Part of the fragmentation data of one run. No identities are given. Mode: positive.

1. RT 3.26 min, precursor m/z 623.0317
(623.0321 999)|(540.0042 769)|(477.9864 266)
(558.0152 219)|(475.9901 155)|(393.9639 154)
(455.9834 137)|(413.9712 108)|(415.9676 99)
(541.0079 92)|(331.9441 80)|(351.9520 63)
(289.9316 48)|(457.9806 43)|(353.9467 39)

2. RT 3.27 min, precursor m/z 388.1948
(388.1944 999)|(175.0916 29)|(192.1196 26)
(352.2162 24)|(133.0774 15)|(105.0429 14)
(148.9995 13)|(157.0781 9)|(343.1787 9)
(147.0951 7)|(136.0494 6)|(117.0439 6)
(343.0891 6)|(159.0945 6)

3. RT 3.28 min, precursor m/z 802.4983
(622.4317 999)|(330.1820 506)|(623.4351 423)
(293.2365 273)|(183.1550 199)|(362.2978 182)
(275.2250 143)|(604.4205 134)|(155.0847 118)
(440.2603 115)|(331.1852 98)|(165.1431 93)
(624.4382 89)|(247.2279 80)|(294.2397 66)
(605.4233 58)|(237.2070 56)|(109.0735 52)
(363.3008 52)|(219.1944 51)|(390.2942 45)
(95.0558 40)

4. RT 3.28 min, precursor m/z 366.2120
(211.0714 999)|(175.0918 639)|(228.0992 505)
(157.0794 356)|(213.0687 249)|(147.0939 217)
(210.0874 127)|(230.0969 125)|(212.0762 118)
(366.2115 98)|(176.0952 80)|(142.0538 64)
(229.1022 57)|(119.0592 46)|(105.0419 41)
(108.0532 39)|(121.0753 38)|(133.0766 37)
(158.0830 35)|(192.1190 31)

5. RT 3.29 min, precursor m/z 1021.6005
(1021.5999 999)|(530.3777 9)|(534.2986 9)
(494.3079 9)|(566.3572 7)|(531.3836 5)

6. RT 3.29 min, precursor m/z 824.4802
(824.4800 999)|(724.4269 145)|(725.4304 60)
(644.4141 49)|(646.4291 43)|(544.3590 34)
(546.3762 24)|(645.4169 21)|(726.4316 14)
(647.4332 14)|(610.3561 13)|(822.4663 11)
(545.3625 11)|(430.2875 9)|(662.4249 9)
(547.3777 8)|(622.4319 7)|(432.3033 7)
(623.4319 6)|(156.0800 5)

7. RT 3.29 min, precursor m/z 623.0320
(623.0321 999)|(540.0048 750)|(477.9857 269)
(558.0156 232)|(475.9918 157)|(393.9645 152)
(455.9841 141)|(415.9675 98)|(413.9717 96)
(541.0070 93)|(331.9445 80)|(351.9533 55)
(457.9812 37)|(289.9321 36)|(353.9481 35)

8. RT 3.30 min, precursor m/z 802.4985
(622.4316 999)|(330.1822 522)|(623.4349 414)
(293.2364 285)|(362.2979 197)|(183.1552 194)
(275.2251 150)|(604.4211 136)|(440.2598 116)
(155.0846 111)|(165.1428 99)|(331.1851 96)
(624.4380 95)|(247.2283 84)|(294.2400 61)
(605.4244 58)|(237.2066 55)|(390.2945 54)
(219.1945 52)|(363.3014 52)|(109.0734 51)
(95.0558 41)

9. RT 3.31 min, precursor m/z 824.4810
(824.4805 999)|(724.4268 150)|(725.4294 56)
(644.4135 51)|(646.4304 39)|(544.3597 30)
(546.3745 25)|(645.4182 20)|(726.4325 16)
(647.4346 13)|(610.3581 12)|(662.4243 11)
(545.3629 11)|(822.4654 10)|(430.2878 9)
(622.4345 9)|(623.4343 7)|(547.3782 7)
(740.3922 6)|(432.3044 6)

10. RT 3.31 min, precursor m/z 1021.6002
(1021.6002 999)|(530.3801 7)|(534.3005 7)

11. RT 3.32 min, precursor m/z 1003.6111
(335.2240 999)|(222.1330 474)|(336.2271 208)
(545.3680 66)|(223.1364 63)|(437.3073 42)
(658.4545 36)|(1000.6190 35)|(324.2191 31)

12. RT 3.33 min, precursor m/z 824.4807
(824.4802 999)|(724.4277 151)|(725.4296 62)
(644.4146 50)|(646.4293 46)|(544.3599 33)
(546.3745 23)|(645.4192 19)|(726.4316 16)
(647.4329 16)|(610.3568 12)|(822.4650 11)
(662.4247 11)|(545.3625 10)|(430.2880 10)
(622.4308 9)|(547.3787 8)|(623.4358 7)
(432.3018 6)|(740.3895 5)

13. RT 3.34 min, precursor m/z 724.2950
(470.2500 999)|(123.0910 874)|(299.1534 559)
(320.1398 336)|(154.0643 312)|(471.2535 297)
(692.2682 168)|(399.2097 137)|(151.0892 113)
(300.1568 93)|(124.0945 90)|(193.1042 84)
(416.2020 83)|(121.0389 76)|(249.0986 68)
(693.2726 66)|(488.2617 66)|(321.1426 65)
(664.2723 61)|(131.0241 55)|(472.2569 51)
(172.0764 50)

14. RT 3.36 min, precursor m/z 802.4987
(622.4314 999)|(330.1821 509)|(623.4351 412)
(293.2366 274)|(362.2979 200)|(183.1551 199)
(275.2252 153)|(604.4212 132)|(155.0846 124)
(440.2600 114)|(165.1429 101)|(331.1852 96)
(624.4380 92)|(247.2279 85)|(605.4243 59)
(294.2397 58)|(237.2065 54)|(219.1948 54)
(390.2946 53)|(363.3009 52)|(109.0735 44)
(95.0558 37)

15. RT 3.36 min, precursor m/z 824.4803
(824.4800 999)|(724.4266 163)|(725.4294 65)
(644.4142 54)|(646.4304 45)|(544.3604 32)
(546.3747 28)|(645.4180 21)|(647.4337 19)
(726.4317 17)|(610.3575 16)|(545.3615 12)
(430.2872 12)|(662.4235 10)|(547.3792 10)
(822.4645 9)|(622.4320 8)|(432.3038 8)
(623.4359 6)|(611.3605 6)|(740.3904 5)

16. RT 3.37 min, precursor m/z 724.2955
(470.2500 999)|(123.0910 867)|(299.1534 550)
(471.2536 342)|(320.1395 317)|(154.0639 300)
(692.2690 189)|(399.2104 140)|(151.0897 129)
(300.1561 110)|(693.2712 91)|(124.0944 90)
(193.1040 87)|(416.2019 80)|(121.0386 79)
(249.0984 76)|(488.2606 68)|(664.2720 67)
(131.0249 59)|(472.2546 55)|(321.1430 54)
(172.0767 52)

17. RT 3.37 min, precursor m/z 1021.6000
(1021.5998 999)|(486.3527 38)|(522.3312 21)
(566.3542 11)|(487.3560 10)|(530.3796 9)
(523.3332 9)|(524.3236 8)

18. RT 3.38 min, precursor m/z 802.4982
(622.4309 999)|(330.1818 523)|(623.4344 411)
(293.2362 299)|(183.1549 202)|(362.2979 201)
(275.2248 151)|(604.4205 136)|(440.2593 119)
(155.0846 119)|(331.1847 100)|(165.1426 98)
(624.4384 95)|(247.2276 95)|(237.2070 63)
(294.2399 63)|(390.2939 57)|(219.1945 54)
(605.4224 52)|(363.3013 49)|(109.0737 46)
(95.0557 41)

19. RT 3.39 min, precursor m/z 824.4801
(824.4793 999)|(724.4261 167)|(725.4281 61)
(644.4137 54)|(646.4293 48)|(544.3587 28)
(546.3718 25)|(645.4183 20)|(647.4340 16)
(726.4321 16)|(610.3549 15)|(430.2869 12)
(545.3623 12)|(662.4236 10)|(822.4673 9)
(547.3801 8)|(429.2725 8)|(622.4293 6)
(432.3054 6)|(556.3734 5)

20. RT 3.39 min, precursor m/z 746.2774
(746.2770 999)|(714.2510 60)|(398.0764 42)
(715.2521 22)|(660.2015 19)|(718.2833 16)
(645.2827 11)|(716.2534 11)|(371.1769 10)
(399.0795 8)|(402.2084 7)|(567.3026 6)
(611.2932 6)|(661.2115 6)|(297.0767 6)
(719.2856 5)|(613.2530 5)

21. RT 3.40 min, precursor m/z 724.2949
(470.2500 999)|(123.0909 988)|(299.1530 572)
(320.1397 343)|(471.2531 335)|(154.0641 310)
(692.2674 186)|(399.2104 175)|(124.0940 136)
(151.0889 132)|(300.1567 128)|(121.0385 94)
(193.1036 83)|(416.2001 82)|(488.2628 80)
(693.2690 76)|(664.2739 70)|(172.0756 67)
(249.0982 62)|(321.1436 60)|(131.0244 57)
(472.2563 53)

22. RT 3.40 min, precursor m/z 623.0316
(623.0319 999)|(540.0044 883)|(477.9864 331)
(558.0146 273)|(393.9641 198)|(475.9897 194)
(455.9836 162)|(415.9666 118)|(413.9710 114)
(331.9451 99)|(541.0081 91)|(351.9517 72)
(457.9792 66)|(289.9322 54)|(353.9483 45)
(478.9862 38)

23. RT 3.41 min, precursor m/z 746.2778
(746.2774 999)|(714.2513 62)|(398.0758 57)
(715.2546 25)|(660.2033 22)|(718.2861 17)
(716.2551 13)|(402.2115 12)|(371.1753 12)
(645.2815 11)|(297.0765 9)|(567.3008 8)
(370.0808 8)|(611.2963 8)|(399.0813 7)
(661.2059 7)|(375.2458 6)|(546.1297 6)
(613.2540 5)|(719.2874 5)

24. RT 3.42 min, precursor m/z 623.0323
(623.0313 999)|(540.0043 779)|(477.9857 292)
(558.0156 251)|(475.9904 169)|(393.9642 155)
(455.9826 146)|(415.9669 118)|(413.9711 95)
(331.9449 83)|(541.0074 77)|(351.9518 59)
(289.9312 45)|(457.9787 40)|(353.9471 37)

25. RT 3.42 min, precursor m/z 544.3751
(375.1646 999)|(153.1050 961)|(472.3739 836)
(508.3505 728)|(170.1333 722)|(221.1734 571)
(431.2289 364)|(303.2200 346)|(95.0562 343)
(275.2237 340)|(109.0733 331)|(135.0927 280)
(319.1017 265)|(84.0499 258)|(510.3515 257)
(121.0747 242)|(402.3297 241)|(193.1765 233)
(473.3801 222)|(509.3569 220)|(285.2110 217)
(203.1630 212)

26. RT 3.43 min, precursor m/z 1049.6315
(1049.6304 999)|(549.3373 19)|(530.3766 11)
(486.3549 9)|(566.3573 7)|(522.3270 6)
(550.3440 6)|(156.0805 5)

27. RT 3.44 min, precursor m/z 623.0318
(623.0314 999)|(540.0038 800)|(477.9859 303)
(558.0157 284)|(475.9905 184)|(393.9641 174)
(455.9832 153)|(413.9708 119)|(415.9667 110)
(541.0070 96)|(331.9441 95)|(351.9521 60)
(457.9804 49)|(289.9320 46)|(395.9594 38)
(478.9811 36)|(373.9573 36)

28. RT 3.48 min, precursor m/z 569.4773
(239.2221 999)|(267.2187 537)|(530.3792 280)
(231.1954 280)|(249.2068 272)|(240.2254 191)
(207.1934 131)|(531.3818 130)|(268.2220 124)
(444.3032 107)|(95.0559 89)|(147.0939 88)
(97.0718 86)|(151.0894 80)|(137.0717 77)
(83.0539 77)|(161.1110 76)|(133.0768 74)
(109.0735 67)|(123.0544 64)|(165.1060 64)
(232.1989 63)

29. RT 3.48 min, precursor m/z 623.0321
(623.0314 999)|(540.0043 882)|(477.9854 311)
(558.0149 274)|(393.9641 189)|(475.9898 182)
(455.9833 153)|(415.9668 116)|(413.9710 114)
(331.9443 100)|(541.0070 100)|(351.9518 68)
(289.9319 55)|(457.9785 53)|(353.9460 38)
(559.0173 36)|(478.9850 36)

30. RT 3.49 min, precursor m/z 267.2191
(239.2223 999)|(95.0558 962)|(81.0381 767)
(109.0731 457)|(105.0418 362)|(133.0769 333)
(93.0408 309)|(91.0237 306)|(107.0584 235)
(119.0595 230)|(240.2254 211)|(69.0360 206)
(83.0547 190)|(84.9974 167)|(67.0199 161)
(147.0948 149)|(85.0333 146)|(123.0909 130)
(109.0375 130)|(79.0218 129)|(97.0359 116)
(71.0160 114)

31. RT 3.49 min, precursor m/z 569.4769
(239.2223 999)|(267.2191 467)|(530.3799 270)
(231.1957 261)|(249.2072 240)|(240.2259 182)
(531.3845 125)|(207.1931 119)|(444.3041 116)
(97.0717 109)|(268.2227 101)|(95.0560 97)
(151.0895 88)|(147.0935 87)|(83.0539 84)
(133.0767 81)|(532.3615 75)|(137.0718 75)
(123.0542 72)|(109.0736 72)|(165.1065 61)
(141.0676 60)

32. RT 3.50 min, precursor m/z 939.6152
(335.2241 999)|(222.1331 579)|(336.2272 217)
(223.1363 83)|(324.2191 48)|(437.3080 44)
(545.3688 38)

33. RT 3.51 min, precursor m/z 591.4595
(307.2137 999)|(308.2170 208)|(313.2098 69)
(325.2261 39)|(341.1921 34)

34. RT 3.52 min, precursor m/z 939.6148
(335.2239 999)|(222.1329 648)|(336.2270 213)
(223.1362 92)|(324.2188 50)|(437.3075 41)
(194.1357 34)|(545.3679 33)

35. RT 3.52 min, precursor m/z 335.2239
(222.1328 999)|(194.1359 274)|(95.0558 261)
(109.0740 178)|(223.1360 124)|(147.0934 71)
(119.0588 53)|(335.2271 49)|(195.1375 47)
(255.1964 43)|(67.0202 43)|(151.0095 39)
(133.0765 39)|(91.0241 38)|(258.1867 37)
(81.0379 35)|(110.0772 33)|(273.2086 32)
(105.0407 32)|(131.0612 32)|(137.0713 32)
(239.2233 30)

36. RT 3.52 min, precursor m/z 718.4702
(324.2187 999)|(437.3071 680)|(211.1274 430)
(564.4113 234)|(325.2219 233)|(438.3110 206)
(210.1323 200)|(126.0297 196)|(196.1152 110)
(565.4147 100)|(212.1305 75)|(142.0623 61)
(195.1309 56)|(98.0306 46)|(86.0655 41)
(234.1314 39)|(375.2451 37)

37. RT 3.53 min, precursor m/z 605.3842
(142.0627 999)|(324.2186 611)|(114.0645 498)
(451.3237 467)|(211.1278 282)|(210.1319 223)
(255.1569 190)|(564.3870 142)|(156.0798 141)
(325.2228 121)|(452.3264 121)|(338.2336 114)
(196.1158 103)|(143.0659 72)|(565.3890 69)
(241.1768 65)|(195.1311 62)|(154.1376 54)
(212.1305 50)|(128.0822 38)|(566.3939 37)
(382.2625 36)

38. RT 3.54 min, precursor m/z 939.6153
(335.2242 999)|(222.1330 632)|(336.2274 215)
(223.1360 93)|(324.2188 46)|(437.3076 43)
(545.3684 36)

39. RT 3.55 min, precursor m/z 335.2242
(222.1326 999)|(95.0555 261)|(194.1358 224)
(109.0732 224)|(223.1365 156)|(275.1894 76)
(147.0946 71)|(105.0410 65)|(107.0574 58)
(133.0760 53)|(255.1976 47)|(93.0401 46)
(145.0781 46)|(119.0586 45)|(81.0378 43)
(121.0738 40)|(273.2100 38)|(96.0604 37)
(157.0795 37)|(137.0717 33)|(195.1378 31)

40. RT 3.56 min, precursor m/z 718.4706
(324.2184 999)|(437.3075 699)|(211.1281 428)
(564.4106 226)|(325.2215 218)|(210.1324 178)
(438.3105 176)|(126.0294 166)|(196.1149 120)
(565.4135 89)|(195.1316 50)|(142.0624 47)
(212.1314 47)|(86.0650 38)|(98.0308 38)

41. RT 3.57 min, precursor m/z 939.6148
(335.2238 999)|(222.1329 658)|(336.2271 210)
(223.1362 96)|(324.2181 53)|(437.3073 39)
(545.3682 36)|(194.1355 35)

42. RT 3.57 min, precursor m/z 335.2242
(222.1329 999)|(109.0737 330)|(194.1357 297)
(95.0559 271)|(273.2083 133)|(147.0931 132)
(107.0579 111)|(275.1880 110)|(255.1963 102)
(81.0382 95)|(223.1364 83)|(133.0775 79)
(67.0205 76)|(91.0242 75)|(163.0928 75)
(256.2522 74)|(105.0409 64)|(119.0603 63)
(145.0787 59)|(165.1054 54)|(171.0958 52)
(256.1975 51)

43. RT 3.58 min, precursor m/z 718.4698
(324.2188 999)|(437.3063 673)|(211.1275 441)
(325.2220 230)|(564.4094 226)|(210.1322 208)
(126.0294 148)|(438.3087 147)|(196.1150 95)
(565.4142 87)|(142.0627 60)|(212.1322 48)
(98.0308 46)|(715.5789 43)|(439.3134 37)
(195.1311 31)

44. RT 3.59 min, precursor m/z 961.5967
(961.5957 999)|(548.3170 107)|(594.3195 59)
(530.3796 54)|(549.3220 34)|(596.3112 25)
(566.3578 22)|(532.3948 21)|(595.3242 18)
(958.4341 14)|(568.3503 13)|(532.3687 12)
(533.3933 12)|(958.5201 11)|(531.3860 11)
(156.0820 10)|(567.3574 10)|(531.2631 10)
(570.3010 10)|(323.2224 9)|(498.2729 9)
(550.3281 8)

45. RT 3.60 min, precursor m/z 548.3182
(548.3181 999)|(380.1610 400)|(476.2955 347)
(308.1367 271)|(344.2114 133)|(324.1320 121)
(477.2975 102)|(458.2840 99)|(530.3073 98)
(194.0607 85)|(381.1649 81)|(309.1397 44)
(362.2220 44)|(546.3046 38)|(531.3102 31)
(345.2147 31)|(459.2846 29)|(375.1656 28)
(474.2780 25)|(170.1332 24)|(478.3018 21)
(176.0487 20)

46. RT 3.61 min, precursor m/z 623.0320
(623.0317 999)|(540.0043 777)|(477.9857 294)
(558.0159 244)|(475.9902 161)|(393.9650 141)
(455.9829 130)|(413.9714 105)|(415.9669 104)
(541.0064 95)|(331.9449 79)|(351.9516 61)
(289.9327 58)|(457.9797 45)|(353.9471 36)

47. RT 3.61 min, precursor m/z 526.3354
(508.3239 999)|(302.1489 618)|(300.1332 485)
(276.2200 337)|(509.3274 315)|(114.0277 298)
(179.1597 277)|(207.1569 159)|(95.0560 157)
(303.1534 113)|(70.0315 110)|(436.3008 107)
(109.0735 96)|(452.2971 86)|(97.0355 78)
(301.1371 70)|(115.0485 70)|(510.3305 67)
(123.0548 66)|(189.1447 60)|(277.2224 59)
(69.0362 59)

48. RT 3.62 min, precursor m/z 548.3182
(548.3180 999)|(380.1610 409)|(476.2950 360)
(308.1366 317)|(344.2113 173)|(324.1320 124)
(458.2838 113)|(194.0607 105)|(530.3070 104)
(477.2989 102)|(381.1649 79)|(309.1399 55)
(362.2221 53)|(531.3110 36)|(345.2154 36)
(459.2872 33)|(176.0491 24)|(227.0735 21)
(281.0873 20)|(325.1356 19)|(478.3015 18)
(252.1078 15)

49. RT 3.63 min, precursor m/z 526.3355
(508.3240 999)|(302.1489 603)|(300.1331 461)
(276.2201 319)|(509.3277 315)|(114.0280 298)
(179.1596 274)|(95.0560 160)|(207.1574 157)
(70.0314 121)|(109.0736 107)|(436.3004 106)
(303.1521 101)|(97.0352 84)|(452.2958 81)
(115.0485 76)|(301.1371 74)|(123.0547 71)
(189.1450 67)|(277.2233 64)|(69.0361 62)
(510.3304 51)

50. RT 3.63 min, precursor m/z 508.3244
(508.3238 999)|(302.1491 661)|(276.2194 354)
(300.1328 353)|(179.1596 301)|(114.0275 296)
(95.0559 196)|(207.1568 169)|(70.0313 156)
(109.0733 141)|(436.3007 111)|(123.0545 111)
(303.1529 104)|(97.0353 88)|(452.2973 86)
(189.1448 81)|(301.1358 75)|(115.0486 74)
(116.0440 69)|(69.0354 69)|(277.2254 68)
(111.0535 61)

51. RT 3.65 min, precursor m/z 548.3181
(548.3181 999)|(380.1613 401)|(476.2951 366)
(308.1370 299)|(344.2118 153)|(324.1324 126)
(458.2842 115)|(477.2984 107)|(530.3073 105)
(194.0609 93)|(381.1648 86)|(309.1395 57)
(362.2226 51)|(531.3112 37)|(345.2150 35)
(459.2872 33)|(176.0480 22)|(227.0736 22)
(325.1359 21)|(281.0884 19)|(478.3020 18)
(252.1068 16)

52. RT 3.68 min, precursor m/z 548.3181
(548.3178 999)|(380.1609 411)|(476.2949 383)
(308.1367 313)|(344.2112 175)|(324.1322 131)
(458.2836 120)|(530.3070 111)|(477.2981 111)
(194.0603 103)|(381.1646 88)|(362.2231 62)
(309.1397 56)|(345.2143 40)|(531.3102 37)
(459.2872 34)|(281.0883 25)|(176.0483 24)
(227.0736 23)|(325.1363 23)|(350.1853 20)
(478.3009 18)

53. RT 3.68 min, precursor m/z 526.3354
(508.3235 999)|(302.1486 649)|(300.1328 481)
(276.2199 342)|(509.3272 321)|(114.0281 305)
(179.1596 280)|(207.1568 162)|(95.0557 161)
(70.0315 136)|(436.3012 117)|(109.0736 106)
(303.1524 101)|(452.2959 88)|(97.0352 77)
(123.0547 74)|(115.0481 74)|(277.2238 72)
(301.1358 65)|(189.1448 60)|(69.0361 58)
(116.0441 57)

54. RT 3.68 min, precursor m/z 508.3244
(508.3235 999)|(302.1487 668)|(300.1332 381)
(179.1594 344)|(276.2198 338)|(114.0280 260)
(95.0560 255)|(207.1564 181)|(109.0734 143)
(436.3000 135)|(70.0313 130)|(123.0546 109)
(303.1523 106)|(116.0439 91)|(277.2228 89)
(452.2955 81)|(97.0357 80)|(301.1360 78)
(123.0908 73)|(189.1448 69)|(115.0488 66)
(111.0535 64)

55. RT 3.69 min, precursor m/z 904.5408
(403.2528 999)|(404.2559 254)|(100.0830 243)
(776.4984 158)|(248.1503 118)|(276.1471 111)
(501.3399 96)|(340.2499 81)|(777.5015 77)
(290.1201 68)|(516.3411 57)|(548.3182 52)
(134.0717 51)|(343.1925 43)|(405.2590 38)
(120.0546 37)|(502.3438 32)

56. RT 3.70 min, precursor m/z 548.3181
(548.3176 999)|(380.1607 403)|(476.2944 365)
(308.1364 339)|(344.2109 179)|(324.1319 129)
(458.2835 122)|(194.0605 110)|(530.3068 106)
(477.2977 104)|(381.1643 89)|(309.1396 56)
(362.2227 53)|(345.2147 38)|(459.2873 33)
(531.3105 32)|(350.1851 29)|(325.1358 23)
(176.0484 23)|(227.0737 19)|(252.1065 19)
(478.3018 19)

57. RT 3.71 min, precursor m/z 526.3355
(508.3241 999)|(302.1487 685)|(300.1330 493)
(114.0281 357)|(276.2196 352)|(179.1596 318)
(509.3271 307)|(95.0557 180)|(207.1572 170)
(70.0316 155)|(303.1519 123)|(109.0732 121)
(436.2998 112)|(97.0353 98)|(452.2964 94)
(69.0361 90)|(301.1367 85)|(115.0483 81)
(123.0545 81)|(189.1447 78)|(116.0439 77)
(277.2228 77)

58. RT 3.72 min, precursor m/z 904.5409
(403.2530 999)|(404.2567 259)|(100.0831 234)
(776.4977 152)|(248.1505 118)|(276.1470 106)
(501.3409 97)|(777.5011 83)|(340.2508 77)
(290.1207 63)|(516.3405 59)|(134.0720 50)
(343.1934 46)|(120.0549 38)|(405.2594 36)
(502.3437 34)|(629.3833 33)

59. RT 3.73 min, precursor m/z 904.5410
(403.2531 999)|(100.0832 282)|(404.2564 269)
(776.4983 146)|(248.1503 129)|(276.1473 117)
(501.3410 98)|(777.5017 82)|(340.2508 81)
(290.1207 63)|(516.3419 61)|(134.0721 59)
(120.0546 48)|(343.1931 47)|(405.2592 40)
(502.3436 30)

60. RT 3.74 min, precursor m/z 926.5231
(926.5233 999)|(500.3675 13)|(548.3174 8)
(609.3979 8)|(651.3674 6)|(536.3466 5)

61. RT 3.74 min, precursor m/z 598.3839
(562.4066 999)|(563.4102 333)|(476.3314 324)
(598.3839 118)|(477.3349 90)|(564.4128 65)
(352.2014 38)|(266.1238 35)|(560.3920 35)

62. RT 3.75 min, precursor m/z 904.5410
(403.2531 999)|(100.0832 280)|(404.2565 270)
(776.4984 148)|(248.1506 140)|(276.1473 119)
(501.3411 97)|(340.2509 84)|(777.5017 79)
(290.1208 65)|(516.3417 64)|(134.0722 57)
(343.1932 47)|(120.0547 47)|(405.2593 38)
(502.3440 31)

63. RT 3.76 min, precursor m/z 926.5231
(926.5227 999)|(516.3648 10)|(609.3991 9)
(500.3673 6)|(651.3683 5)

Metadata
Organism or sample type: Moorena bouillonii
MS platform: impact HD
Sample: latitude and longitude as deposited: 13.45 N, 144.66 E; material: cyanobacterial biomass; shrimp association: nonshrimp; extract: dichloromethane-methanol (2:1); setting: Guam
Project: Moorena bouillonii extracts
Tags: Cyanobacterium, Moorena bouillonii
